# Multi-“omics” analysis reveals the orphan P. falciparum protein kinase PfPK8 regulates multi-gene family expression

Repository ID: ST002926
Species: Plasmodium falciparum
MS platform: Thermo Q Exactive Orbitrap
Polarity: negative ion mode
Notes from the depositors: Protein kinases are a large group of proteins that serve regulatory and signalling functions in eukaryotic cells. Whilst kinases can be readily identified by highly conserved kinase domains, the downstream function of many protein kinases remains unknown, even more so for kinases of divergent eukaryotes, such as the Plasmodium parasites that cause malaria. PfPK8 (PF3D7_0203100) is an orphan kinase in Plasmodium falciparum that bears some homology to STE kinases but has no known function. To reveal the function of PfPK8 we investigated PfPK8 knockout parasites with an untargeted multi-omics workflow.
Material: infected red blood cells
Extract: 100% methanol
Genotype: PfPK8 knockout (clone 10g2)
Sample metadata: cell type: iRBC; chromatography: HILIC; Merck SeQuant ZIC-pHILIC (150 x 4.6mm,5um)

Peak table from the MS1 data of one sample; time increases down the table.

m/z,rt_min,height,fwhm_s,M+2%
871.656,7.65,1.6e5,13,-
845.640,7.65,1.0e5,9,-
213.186,7.65,8.5e4,44,-
136.999,7.65,8.1e4,17,-
215.165,7.65,6.8e4,8,-
153.092,7.65,6.6e4,10,-
283.239,7.65,6.2e4,26,-
901.702,7.65,5.4e4,14,-
299.150,7.65,5.2e4,18,-
97.077,7.65,5.2e4,7,-
847.656,7.66,3.0e5,15,-
135.945,7.66,1.2e5,29,-
227.177,7.66,1.0e5,11,-
367.224,7.66,9.6e4,48,-
243.124,7.66,8.8e4,15,-
406.270,7.66,7.2e4,22,-
273.207,7.66,6.3e4,8,-
87.394,7.66,6.3e4,8,-
861.675,7.66,6.2e4,11,-
130.931,7.66,5.3e4,17,-
112.994,7.68,2.8e5,12,-
241.072,7.68,1.4e5,20,-
277.144,7.68,9.9e4,41,-
182.989,7.68,8.6e4,12,-
819.626,7.68,7.4e4,8,-
243.171,7.68,6.7e4,5,-
793.612,7.68,6.3e4,8,-
197.118,7.68,5.9e4,8,-
280.236,7.68,5.5e4,9,-
207.012,7.68,5.3e4,12,-
110.025,7.69,1.0e5,10,-
239.092,7.69,9.9e4,11,-
211.134,7.69,9.0e4,7,-
273.134,7.69,8.2e4,11,-
185.155,7.69,8.2e4,9,-
146.909,7.69,7.1e4,6,-
617.474,7.69,6.3e4,6,-
269.103,7.69,5.6e4,9,-
205.867,7.69,5.5e4,11,-
127.051,7.71,2.4e5,9,-
